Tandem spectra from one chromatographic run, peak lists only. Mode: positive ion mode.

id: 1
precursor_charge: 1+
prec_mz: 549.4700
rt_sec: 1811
mz_array: [549.470, 493.409, 306.214, 305.211, 288.289, 271.282, 270.279, 220.177, 219.174, 95.086]
intensity_array: [100, 1, 2, 2, 1, 32, 38, 9, 14, 1]

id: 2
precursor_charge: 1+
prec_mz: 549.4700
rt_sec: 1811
mz_array: [532.513, 531.457, 493.316, 437.279, 306.170, 305.189, 271.253, 270.235, 220.110, 219.120]
intensity_array: [8, 13, 80, 7, 10, 8, 97, 100, 15, 20]

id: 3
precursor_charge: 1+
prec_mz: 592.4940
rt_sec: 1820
mz_array: [575.443, 574.533, 321.194, 298.302, 265.185]
intensity_array: [4, 41, 18, 100, 3]

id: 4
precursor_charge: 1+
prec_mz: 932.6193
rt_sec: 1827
mz_array: [915.771, 914.704, 897.733, 896.679, 627.736, 547.354, 288.019, 287.023, 283.229, 255.229]
intensity_array: [22, 100, 17, 10, 9, 67, 11, 38, 8, 12]

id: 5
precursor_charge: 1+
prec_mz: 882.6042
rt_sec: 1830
mz_array: [865.637, 864.541, 846.627, 795.538, 697.603, 683.560, 622.526, 621.362, 286.902, 282.947]
intensity_array: [21, 100, 11, 48, 10, 10, 78, 18, 9, 15]

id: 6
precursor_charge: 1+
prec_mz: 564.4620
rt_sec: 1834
mz_array: [547.388, 546.471, 528.363, 508.426, 321.169, 270.288, 265.118, 254.272, 221.095]
intensity_array: [2, 21, 11, 42, 3, 100, 10, 2, 2]

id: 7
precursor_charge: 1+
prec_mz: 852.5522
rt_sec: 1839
mz_array: [834.663, 833.658, 667.620, 653.596, 652.632, 579.575, 578.573, 577.685, 552.605, 184.056]
intensity_array: [21, 5, 8, 100, 6, 4, 5, 4, 4, 84]

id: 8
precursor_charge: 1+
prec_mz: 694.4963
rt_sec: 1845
mz_array: [677.479, 676.574, 638.429, 637.418, 607.403, 514.532, 387.339, 337.279, 311.341, 184.034]
intensity_array: [9, 27, 25, 4, 100, 4, 4, 5, 4, 27]

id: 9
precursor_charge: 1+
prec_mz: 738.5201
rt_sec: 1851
mz_array: [218.103, 186.077, 185.077, 184.073, 155.010, 132.138]
intensity_array: [14, 6, 16, 100, 2, 18]

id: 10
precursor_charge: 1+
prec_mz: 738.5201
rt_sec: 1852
mz_array: [721.599, 720.496, 603.634, 597.511, 375.209, 364.204, 265.293, 218.087, 185.021, 183.993]
intensity_array: [25, 92, 16, 66, 73, 36, 16, 34, 18, 100]

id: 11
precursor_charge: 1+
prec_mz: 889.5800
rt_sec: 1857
mz_array: [877.328, 685.037, 631.010, 607.561, 505.232, 285.023, 284.022, 283.019, 255.231, 184.073]
intensity_array: [6, 6, 6, 18, 9, 17, 28, 100, 8, 47]

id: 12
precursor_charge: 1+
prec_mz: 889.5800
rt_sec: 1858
mz_array: [872.657, 871.594, 704.706, 629.555, 628.595, 627.637, 607.649, 505.312, 284.049, 282.960]
intensity_array: [37, 43, 5, 100, 14, 15, 8, 23, 8, 30]

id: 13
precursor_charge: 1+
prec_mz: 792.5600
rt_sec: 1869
mz_array: [774.590, 651.558, 608.317, 607.565, 606.614, 605.576, 184.005]
intensity_array: [4, 3, 4, 100, 19, 14, 5]

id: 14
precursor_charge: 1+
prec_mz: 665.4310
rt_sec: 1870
mz_array: [648.137, 647.437, 609.383, 591.395, 553.336, 499.360, 443.268]
intensity_array: [4, 100, 57, 12, 4, 4, 5]

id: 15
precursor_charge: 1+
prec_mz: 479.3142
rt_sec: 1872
mz_array: [479.315, 423.256, 423.171, 367.190, 367.108, 349.179, 310.307, 267.171, 226.254, 184.074]
intensity_array: [61, 8, 44, 100, 49, 5, 2, 3, 5, 3]

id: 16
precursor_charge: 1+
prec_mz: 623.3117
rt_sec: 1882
mz_array: [606.211, 567.925, 567.319, 511.302, 322.001, 267.213, 249.211]
intensity_array: [66, 3, 100, 11, 19, 40, 2]

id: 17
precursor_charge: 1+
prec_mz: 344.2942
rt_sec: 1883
mz_array: [330.299, 329.266, 327.197, 326.213, 325.357, 298.213, 288.273, 270.327, 241.297, 240.225]
intensity_array: [60, 97, 83, 83, 31, 38, 100, 17, 39, 19]

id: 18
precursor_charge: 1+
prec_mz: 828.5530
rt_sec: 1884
mz_array: [810.635, 809.684, 643.584, 629.591, 628.624, 627.549, 544.366, 184.028]
intensity_array: [15, 3, 16, 100, 11, 4, 2, 82]

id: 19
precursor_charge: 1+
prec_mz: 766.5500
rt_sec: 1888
mz_array: [766.542, 749.535, 748.553, 625.541, 406.288, 403.282, 388.317, 364.238, 185.087, 184.013]
intensity_array: [11, 27, 44, 70, 25, 29, 9, 27, 20, 100]

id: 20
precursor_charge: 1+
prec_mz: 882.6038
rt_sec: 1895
mz_array: [864.633, 836.722, 795.598, 779.579, 739.596, 623.578, 622.514, 621.605, 558.648, 282.936]
intensity_array: [48, 11, 35, 11, 11, 17, 100, 21, 12, 37]

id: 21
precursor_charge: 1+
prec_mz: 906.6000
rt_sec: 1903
mz_array: [898.177, 889.768, 888.689, 870.723, 846.607, 786.713, 650.655, 646.548, 623.606, 283.171]
intensity_array: [26, 33, 100, 22, 22, 16, 19, 62, 17, 23]

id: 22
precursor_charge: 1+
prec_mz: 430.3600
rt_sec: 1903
mz_array: [413.074, 412.362, 360.028, 359.030, 342.020, 311.294, 298.310, 208.953, 171.139, 98.984]
intensity_array: [4, 5, 10, 4, 6, 100, 4, 4, 5, 31]

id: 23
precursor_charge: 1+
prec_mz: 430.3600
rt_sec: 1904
mz_array: [413.235, 412.391, 357.188, 356.147, 342.020, 320.907, 318.897, 311.280, 301.140, 300.164]
intensity_array: [35, 58, 92, 52, 24, 18, 11, 100, 53, 43]

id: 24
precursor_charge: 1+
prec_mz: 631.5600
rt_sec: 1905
mz_array: [613.492, 575.407, 557.518, 347.263, 343.252, 342.276, 341.266, 291.212, 273.214, 267.205]
intensity_array: [10, 10, 7, 17, 8, 17, 100, 10, 11, 8]

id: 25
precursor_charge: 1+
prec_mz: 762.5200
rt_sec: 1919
mz_array: [744.625, 621.577, 578.198, 577.543, 563.536, 508.417, 507.451, 506.440, 185.006, 184.019]
intensity_array: [39, 24, 5, 100, 4, 3, 10, 5, 6, 36]

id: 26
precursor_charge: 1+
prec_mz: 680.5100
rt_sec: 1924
mz_array: [186.077, 185.077, 184.073]
intensity_array: [14, 27, 100]

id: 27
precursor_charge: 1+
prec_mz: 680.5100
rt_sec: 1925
mz_array: [624.418, 186.019, 185.014, 184.026]
intensity_array: [4, 11, 29, 100]

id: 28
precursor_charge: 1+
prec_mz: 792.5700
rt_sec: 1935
mz_array: [774.641, 651.596, 608.257, 607.589, 606.621, 605.614, 184.027]
intensity_array: [4, 3, 4, 100, 18, 13, 6]

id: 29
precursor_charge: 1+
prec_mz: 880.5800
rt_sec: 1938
mz_array: [863.524, 862.655, 793.491, 681.564, 621.615, 617.534, 605.604, 186.070, 185.089, 184.013]
intensity_array: [5, 42, 6, 12, 5, 4, 5, 7, 23, 100]

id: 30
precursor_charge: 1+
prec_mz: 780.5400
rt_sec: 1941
mz_array: [762.605, 639.547, 593.354, 548.372, 547.383, 530.391, 529.359, 185.998, 184.997, 183.991]
intensity_array: [5, 7, 8, 33, 61, 7, 11, 7, 23, 100]

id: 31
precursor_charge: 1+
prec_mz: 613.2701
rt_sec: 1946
mz_array: [596.252, 595.571, 340.002, 327.303, 239.176]
intensity_array: [100, 14, 18, 4, 44]

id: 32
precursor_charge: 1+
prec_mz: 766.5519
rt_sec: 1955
mz_array: [766.558, 749.530, 748.535, 706.593, 625.547, 406.338, 403.264, 377.226, 364.232, 184.028]
intensity_array: [14, 17, 25, 5, 44, 5, 15, 5, 5, 100]

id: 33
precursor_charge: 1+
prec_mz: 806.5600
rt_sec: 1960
mz_array: [788.555, 661.576, 650.461, 621.446, 607.582, 606.558, 605.619, 537.440, 185.030, 184.010]
intensity_array: [22, 8, 9, 24, 100, 25, 14, 7, 16, 98]

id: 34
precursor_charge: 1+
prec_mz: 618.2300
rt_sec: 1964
mz_array: [601.365, 600.661, 599.596, 574.547, 562.456, 561.331, 558.426, 529.309, 342.298, 341.309]
intensity_array: [100, 21, 10, 3, 6, 5, 3, 7, 6, 20]

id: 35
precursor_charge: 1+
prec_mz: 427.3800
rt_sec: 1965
mz_array: [409.333, 315.791, 315.190, 297.147, 287.165, 269.155, 203.076, 185.091, 128.975, 111.007]
intensity_array: [3, 3, 100, 29, 8, 51, 19, 50, 7, 2]

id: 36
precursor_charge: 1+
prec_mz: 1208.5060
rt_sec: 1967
mz_array: [1190.872, 1189.961, 1180.949, 1162.880, 1137.094, 1046.860, 893.509, 882.930, 693.484, 690.519]
intensity_array: [100, 36, 52, 36, 32, 49, 48, 41, 36, 44]

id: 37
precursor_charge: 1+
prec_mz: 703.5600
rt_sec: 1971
mz_array: [685.611, 186.041, 185.045, 184.038]
intensity_array: [22, 13, 30, 100]

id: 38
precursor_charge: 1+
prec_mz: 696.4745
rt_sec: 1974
mz_array: [640.384, 584.321, 518.492, 516.475, 280.263, 272.257, 262.253, 250.252, 185.077, 184.073]
intensity_array: [3, 6, 4, 10, 9, 4, 100, 17, 4, 14]

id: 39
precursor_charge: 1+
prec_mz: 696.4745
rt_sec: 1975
mz_array: [679.486, 678.525, 640.407, 639.415, 584.439, 534.505, 518.504, 516.501, 504.506, 262.183]
intensity_array: [16, 4, 23, 2, 2, 39, 11, 100, 6, 6]

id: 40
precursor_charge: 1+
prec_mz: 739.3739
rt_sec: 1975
mz_array: [401.244, 265.252, 211.036, 185.077, 184.073, 155.010, 135.117, 121.101, 109.101, 95.086]
intensity_array: [4, 6, 14, 10, 100, 26, 4, 4, 4, 5]

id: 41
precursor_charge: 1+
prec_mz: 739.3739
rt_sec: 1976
mz_array: [722.934, 722.309, 680.481, 603.595, 475.302, 365.329, 303.307, 265.225, 185.032, 184.014]
intensity_array: [3, 100, 16, 6, 2, 6, 2, 4, 2, 16]

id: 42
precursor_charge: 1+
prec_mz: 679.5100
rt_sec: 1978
mz_array: [661.469, 624.117, 623.412, 567.359, 473.279, 417.231, 185.035, 184.041]
intensity_array: [5, 3, 81, 11, 2, 2, 16, 100]

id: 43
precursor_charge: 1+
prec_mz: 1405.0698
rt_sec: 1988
mz_array: [1346.150, 888.515, 887.576, 718.526, 704.555, 703.698, 701.566, 683.590]
intensity_array: [4, 3, 100, 7, 79, 2, 62, 2]

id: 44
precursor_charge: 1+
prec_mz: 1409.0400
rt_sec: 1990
mz_array: [1350.145, 888.707, 887.656, 731.643, 730.595, 719.661, 718.650, 705.555, 704.558, 679.620]
intensity_array: [6, 7, 5, 4, 3, 13, 15, 100, 96, 3]

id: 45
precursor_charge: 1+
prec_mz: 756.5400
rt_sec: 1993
mz_array: [738.536, 697.580, 615.573, 255.188, 186.005, 185.011, 184.020]
intensity_array: [3, 3, 4, 7, 10, 29, 100]

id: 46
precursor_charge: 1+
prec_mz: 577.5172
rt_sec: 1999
mz_array: [577.524, 559.430, 521.339, 503.469, 465.253, 321.250, 265.218, 247.190, 239.172, 237.183]
intensity_array: [81, 4, 100, 10, 7, 14, 45, 10, 25, 5]

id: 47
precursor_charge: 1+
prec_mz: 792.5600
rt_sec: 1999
mz_array: [774.620, 733.480, 651.627, 608.208, 607.581, 606.604, 605.577, 184.000]
intensity_array: [4, 2, 4, 3, 100, 18, 14, 47]

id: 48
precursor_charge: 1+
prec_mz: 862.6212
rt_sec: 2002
mz_array: [763.163, 677.541, 649.521, 543.436, 264.267, 236.029, 207.997, 184.073, 146.982, 120.966]
intensity_array: [5, 8, 5, 13, 9, 16, 43, 100, 8, 8]

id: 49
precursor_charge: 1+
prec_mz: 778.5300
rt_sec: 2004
mz_array: [760.589, 719.488, 718.505, 637.569, 595.535, 593.556, 579.538, 392.258, 183.996]
intensity_array: [6, 14, 5, 3, 3, 14, 8, 3, 100]

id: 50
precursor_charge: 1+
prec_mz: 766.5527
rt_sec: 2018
mz_array: [749.540, 748.545, 706.576, 679.489, 625.545, 403.257, 377.301, 375.225, 364.262, 184.005]
intensity_array: [20, 27, 8, 53, 73, 25, 5, 9, 7, 100]

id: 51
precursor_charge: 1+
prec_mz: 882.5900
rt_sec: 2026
mz_array: [864.663, 795.628, 683.592, 622.586, 558.588, 557.630, 283.028, 186.069, 185.047, 184.022]
intensity_array: [24, 11, 8, 22, 8, 9, 7, 6, 25, 100]

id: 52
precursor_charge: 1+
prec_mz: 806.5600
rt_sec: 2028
mz_array: [789.448, 788.462, 747.587, 665.564, 621.603, 607.589, 606.608, 605.611, 185.036, 184.028]
intensity_array: [3, 10, 3, 9, 7, 53, 12, 8, 8, 100]

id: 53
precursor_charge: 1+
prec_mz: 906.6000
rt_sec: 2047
mz_array: [888.731, 870.586, 847.708, 819.638, 721.638, 646.576, 632.755, 607.674, 521.542, 287.104]
intensity_array: [100, 22, 27, 26, 24, 100, 18, 25, 19, 23]

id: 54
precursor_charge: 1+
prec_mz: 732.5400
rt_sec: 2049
mz_array: [186.049, 185.052, 184.057]
intensity_array: [11, 26, 100]

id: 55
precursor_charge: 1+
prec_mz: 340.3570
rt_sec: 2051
mz_array: [323.313, 322.292, 305.366, 304.282, 284.161, 266.306, 265.207, 248.263, 247.220, 135.052]
intensity_array: [31, 100, 12, 48, 21, 14, 41, 10, 18, 13]

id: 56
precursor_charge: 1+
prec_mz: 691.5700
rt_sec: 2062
mz_array: [673.583, 550.581, 186.024, 185.025, 184.026]
intensity_array: [18, 3, 16, 34, 100]

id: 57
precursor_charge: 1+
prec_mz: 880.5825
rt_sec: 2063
mz_array: [862.570, 821.569, 793.565, 718.609, 681.571, 621.626, 579.534, 556.544, 538.553, 184.003]
intensity_array: [19, 24, 7, 19, 14, 7, 8, 100, 11, 94]

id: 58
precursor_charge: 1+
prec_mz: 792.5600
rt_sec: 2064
mz_array: [774.620, 651.610, 608.285, 607.587, 606.606, 605.599, 184.015]
intensity_array: [6, 6, 4, 100, 20, 13, 44]

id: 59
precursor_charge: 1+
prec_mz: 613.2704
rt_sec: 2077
mz_array: [596.265, 595.634, 594.633, 557.355, 556.406, 488.389, 340.019, 327.262, 269.238, 239.172]
intensity_array: [100, 30, 8, 30, 4, 7, 20, 30, 5, 46]

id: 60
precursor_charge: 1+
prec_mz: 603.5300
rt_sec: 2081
mz_array: [585.461, 547.456, 529.644, 341.301, 339.319, 321.284, 319.260, 265.221, 263.198, 247.201]
intensity_array: [15, 14, 23, 69, 13, 26, 32, 100, 26, 17]

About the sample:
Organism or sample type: Homo sapiens
Instrument: LTQ Orbitrap Velos
Preparation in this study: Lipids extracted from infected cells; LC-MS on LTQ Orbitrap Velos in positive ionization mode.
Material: cells
Method: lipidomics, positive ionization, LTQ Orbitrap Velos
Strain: 2B4
Treatment: mock infection
Dose: MOI 5
Time: 0 h post-infection
Dataset: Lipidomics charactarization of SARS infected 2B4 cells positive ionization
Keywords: proteomics
